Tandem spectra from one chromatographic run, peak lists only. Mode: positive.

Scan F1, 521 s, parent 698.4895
226.9526 6
362.9157 4
417.2193 4
430.9112 5
669.4691 5
669.9645 4
695.5527 3
696.5198 4
696.9694 8
698.4890 100

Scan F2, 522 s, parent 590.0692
142.9431 51
152.8144 18
305.1726 19
519.3949 26
565.7063 18
587.4513 19
587.4923 24
587.5092 32
588.4127 32
590.0638 100

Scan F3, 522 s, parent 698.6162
226.9954 3
362.9911 1
662.0764 1
669.5959 2
695.5804 1
695.6262 1
696.5886 1
696.5987 1
696.6212 2
698.6146 100

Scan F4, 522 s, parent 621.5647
209.1273 7
211.1331 12
249.2363 8
284.2263 7
313.2416 7
494.8320 7
553.5022 7
590.4954 9
619.5726 25
621.5612 100

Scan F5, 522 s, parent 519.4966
123.1046 14
159.1507 10
182.9905 14
237.1792 11
263.2091 100
264.2183 25
301.2680 11
516.9447 13
517.4728 13
519.4959 28

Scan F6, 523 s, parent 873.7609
226.9904 11
226.9976 10
266.0071 10
430.9916 12
571.5280 10
643.5368 10
836.7264 11
854.0520 9
871.7751 27
873.7625 100

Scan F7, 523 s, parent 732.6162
697.6124 13
698.1091 9
698.6145 100
699.1200 58
699.3324 7
699.6252 38
700.1158 17
700.6274 9
729.6680 12
730.6694 10

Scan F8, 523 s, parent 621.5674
164.9514 16
211.1330 14
368.3536 12
389.3583 11
433.4273 17
445.4187 13
583.5154 11
619.5151 12
619.5701 33
621.5626 100

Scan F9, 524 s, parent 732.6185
226.9961 7
697.6124 14
698.1183 6
698.6197 100
699.1187 78
699.6205 37
700.1144 14
729.6667 8
730.6115 5
730.6766 5

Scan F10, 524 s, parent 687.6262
115.1334 28
173.1858 35
231.2392 49
683.5918 37
684.0897 89
684.5955 100
685.0929 59
685.5609 95
685.6364 82
686.0914 27

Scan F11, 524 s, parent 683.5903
117.1140 7
173.1852 6
185.1647 6
399.2900 5
401.3025 9
427.3937 6
429.3423 6
681.1111 7
681.5945 8
683.5929 100

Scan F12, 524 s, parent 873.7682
226.9943 20
266.0057 11
362.9958 10
402.0154 10
430.9975 9
470.0255 9
870.7230 13
871.7519 12
871.8114 19
873.7640 100

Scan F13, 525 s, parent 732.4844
226.9523 7
697.9763 8
698.4896 100
698.9893 75
699.4918 41
699.9894 13
700.4869 5
701.4318 4
729.5256 4
730.5412 5

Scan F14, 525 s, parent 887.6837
190.0228 2
226.9533 3
233.1070 3
545.4477 2
631.4187 3
858.5832 3
883.6497 3
885.6260 6
885.6477 3
887.6815 100

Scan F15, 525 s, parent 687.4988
173.1555 30
185.1360 21
214.1581 24
231.1987 17
683.4713 26
683.9672 78
684.4681 100
684.9631 31
685.4445 50
685.5009 60

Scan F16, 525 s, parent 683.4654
185.1371 12
214.1548 6
267.1260 5
271.9098 7
401.2321 16
402.2298 5
619.4622 6
681.4663 6
681.5333 8
683.4681 100

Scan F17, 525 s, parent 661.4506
362.9268 6
402.2318 9
631.4290 6
638.7531 7
639.4297 9
657.4818 7
658.4740 9
659.4893 18
659.5469 8
661.4509 100

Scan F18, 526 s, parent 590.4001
142.9411 45
305.1743 26
313.2797 24
347.2137 30
511.2827 20
587.4119 21
587.5312 21
588.4142 24
588.8961 24
590.3998 100

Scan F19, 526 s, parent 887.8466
142.9616 2
226.9898 1
266.0099 1
357.3300 1
617.5420 1
657.4910 1
859.2258 1
885.7817 2
885.8279 2
887.8445 100

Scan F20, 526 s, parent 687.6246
173.1853 62
185.1681 38
214.1960 34
371.3082 42
683.5858 58
684.0948 88
684.5982 100
685.5933 47
685.6326 58
687.6196 53

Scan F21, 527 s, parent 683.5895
164.9497 5
173.1871 16
214.1948 11
226.9910 5
243.2245 5
271.9686 5
401.3048 9
681.5813 6
682.0860 9
683.5911 100

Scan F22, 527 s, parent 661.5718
164.9530 8
226.9894 13
402.3058 9
403.3180 11
639.5332 11
639.5684 7
658.2000 10
658.5986 8
659.6010 30
661.5721 100

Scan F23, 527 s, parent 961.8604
130.0142 19
164.9541 15
226.9938 23
228.2577 12
300.9509 16
352.8743 13
603.4562 17
631.5438 13
959.8569 15
961.8640 100

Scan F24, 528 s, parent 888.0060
130.0345 2
159.0242 2
227.0322 3
529.5590 2
629.6196 2
630.6525 2
631.6642 2
671.3450 2
885.9618 2
888.0060 100

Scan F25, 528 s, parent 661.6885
146.0503 15
227.0294 17
365.2655 18
403.3997 27
495.4427 18
658.7121 28
659.7109 19
659.7225 36
659.7425 73
661.6959 100

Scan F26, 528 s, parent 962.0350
117.1093 12
159.0217 17
227.0354 29
363.0556 14
625.6927 13
655.6434 16
679.8384 12
824.8776 12
960.0374 13
962.0411 100

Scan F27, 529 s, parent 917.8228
164.9501 13
226.9969 11
402.0228 7
465.9106 5
631.5082 6
633.5438 5
685.6154 5
914.8127 5
915.8340 6
917.8214 100

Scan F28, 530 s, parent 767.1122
226.9954 36
430.9964 22
698.6119 100
699.1180 69
699.6117 25
700.1288 18
763.1462 15
763.6683 42
764.1675 50
764.6573 34

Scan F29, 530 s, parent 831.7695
130.0100 24
158.9925 22
226.9889 21
547.4539 18
764.1656 17
827.7415 18
829.2166 23
829.7039 16
829.7497 18
831.7677 100

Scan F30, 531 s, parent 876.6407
141.9995 9
226.9531 23
362.9196 11
430.9067 12
845.1002 9
873.5032 9
873.6236 100
874.0986 20
874.6235 42
876.6426 32

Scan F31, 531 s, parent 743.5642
197.0869 24
226.9524 68
265.9599 91
363.9348 25
687.5201 31
698.9901 41
740.5204 26
741.5414 51
741.6630 27
743.5634 100

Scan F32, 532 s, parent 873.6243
158.9645 14
197.9720 5
226.9521 18
265.9655 6
362.9237 7
401.9346 6
615.3841 6
615.3973 5
645.4212 5
873.6193 100

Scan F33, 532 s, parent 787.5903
158.9657 23
226.9471 18
503.3051 14
531.3585 17
699.4511 15
718.5115 13
784.5229 14
784.6076 20
785.5645 21
787.5805 100

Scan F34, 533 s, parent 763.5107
351.2170 11
693.4478 11
698.4816 38
698.9805 22
699.4777 14
727.5048 13
760.5586 13
761.4971 17
761.5408 20
763.5154 100

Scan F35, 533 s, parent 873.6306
158.9625 35
226.9530 40
233.0617 12
265.9615 18
362.9293 10
401.9429 10
430.9297 12
871.6052 10
871.6599 11
873.6291 100

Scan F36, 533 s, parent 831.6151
140.1668 8
158.9681 8
520.2673 9
689.4446 8
690.9872 9
795.4733 10
828.8782 9
829.5979 100
829.7422 13
831.6128 83

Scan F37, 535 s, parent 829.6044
226.9533 6
449.2990 3
514.3510 4
571.3640 4
601.3990 4
629.4233 3
630.4268 4
750.5300 4
827.6138 6
829.6037 100

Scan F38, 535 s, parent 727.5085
262.2496 9
473.3054 9
546.5233 10
593.4703 7
685.4405 12
698.4854 36
698.9926 14
724.8365 9
725.4972 13
727.5090 100

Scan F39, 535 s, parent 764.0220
226.9523 20
727.5089 36
728.0123 18
728.4966 14
730.0205 18
760.5676 16
761.5435 19
761.5929 20
762.4964 29
764.0219 100

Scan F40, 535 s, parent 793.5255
197.9798 23
207.1328 21
226.9585 25
265.9578 41
727.5161 26
763.5275 23
789.6015 30
790.5849 22
791.5446 33
793.5289 100

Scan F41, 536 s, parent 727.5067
262.2477 5
417.2112 3
685.4334 8
698.4796 6
698.9870 5
724.8322 4
725.5283 4
725.8357 5
725.9804 5
727.5043 100

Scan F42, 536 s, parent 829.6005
226.9549 11
265.9613 12
430.8974 12
542.8483 8
571.3574 8
671.6520 9
690.4807 10
795.0453 8
827.5925 10
829.5900 100

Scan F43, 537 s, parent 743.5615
158.9608 23
226.9507 25
265.9572 32
362.9276 22
485.2850 40
485.3254 23
712.4943 26
724.8276 19
740.1595 23
743.5587 100

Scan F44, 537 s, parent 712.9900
304.9695 15
429.2614 14
431.2818 14
692.1289 17
692.7883 17
710.4879 21
710.5379 16
710.6202 14
711.4781 13
712.9804 100

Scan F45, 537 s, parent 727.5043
226.9527 3
685.4337 3
698.4824 3
698.9827 2
723.5731 2
724.8423 2
725.1636 2
725.4982 3
725.8293 2
727.5020 100

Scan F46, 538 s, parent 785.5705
158.9582 6
226.9494 8
265.9616 7
501.2737 13
503.3151 6
504.3080 7
529.3505 6
541.4257 6
783.1975 7
785.5717 100

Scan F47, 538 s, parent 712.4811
265.9589 13
304.9623 13
401.2386 9
403.2475 9
709.9893 12
710.0330 12
710.4850 8
710.5477 10
710.8040 10
712.4821 100

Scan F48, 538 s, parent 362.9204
149.0218 22
158.9666 80
226.9465 100
243.0975 24
253.1026 22
286.0557 25
290.9598 23
317.0114 21
331.1721 24
361.2608 26

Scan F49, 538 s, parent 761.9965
226.9560 16
726.9952 18
727.4999 100
728.0084 95
728.5087 45
728.5679 11
729.0145 20
739.4661 11
758.4871 11
759.5566 19

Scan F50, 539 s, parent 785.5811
226.9547 14
262.2528 6
501.3020 10
503.3233 6
529.3827 6
557.3719 8
749.5141 10
750.0071 7
750.5119 7
785.5754 100

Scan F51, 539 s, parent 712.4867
226.9523 5
231.1944 7
265.9636 6
686.4829 6
686.8170 7
692.4696 9
709.5095 8
710.4948 5
710.5920 5
712.4877 100

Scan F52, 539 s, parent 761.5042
217.0815 8
226.9557 12
726.5015 14
726.9998 9
727.5110 100
728.0125 80
728.5104 39
729.0113 14
758.0295 6
759.5496 16

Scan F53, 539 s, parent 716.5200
214.1590 24
226.9536 24
692.1322 19
712.4862 57
712.9884 100
713.4923 72
713.9886 38
714.5056 25
714.5403 20
716.5227 40

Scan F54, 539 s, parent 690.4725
216.9174 14
226.9569 18
265.9659 19
661.4920 13
686.4858 22
686.8087 24
687.4645 20
687.5348 26
688.4852 20
690.4786 100

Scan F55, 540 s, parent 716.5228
173.1530 54
214.1604 28
226.9575 33
683.9881 23
686.8124 25
712.4899 60
712.9903 100
713.4991 92
713.9943 75
716.5301 29

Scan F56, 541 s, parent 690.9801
128.9531 8
226.9534 14
353.0550 10
433.2928 12
687.4706 9
687.8472 8
687.9976 9
688.5040 21
688.5914 11
690.9756 100

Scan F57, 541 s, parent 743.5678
226.9518 18
265.9644 15
362.9219 11
401.9354 9
485.2958 15
711.4838 8
712.5003 20
741.5504 100
741.8279 10
741.9906 8

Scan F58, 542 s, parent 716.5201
115.1117 23
173.1551 38
226.9529 25
429.2780 26
712.4967 40
712.9860 100
713.4783 60
713.9918 26
714.5195 24
714.9941 20

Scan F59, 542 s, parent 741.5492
158.9667 10
265.9615 9
433.2630 8
447.9507 7
485.2926 29
486.2961 9
705.4888 7
705.9788 8
706.4808 8
741.5532 100

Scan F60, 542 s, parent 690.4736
158.9638 12
226.9555 14
265.9639 10
686.4763 19
686.8021 11
687.4972 20
687.8000 13
688.5037 19
688.9679 13
690.4757 100

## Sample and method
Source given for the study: Homo sapiens
Instrument: maXis
Study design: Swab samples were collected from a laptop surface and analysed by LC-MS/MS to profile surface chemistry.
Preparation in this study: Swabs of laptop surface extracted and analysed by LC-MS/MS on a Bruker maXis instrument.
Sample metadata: material: laptop surface swab; setting: laptop surface
Title: laptop v3
Keywords: Laptop
MassIVE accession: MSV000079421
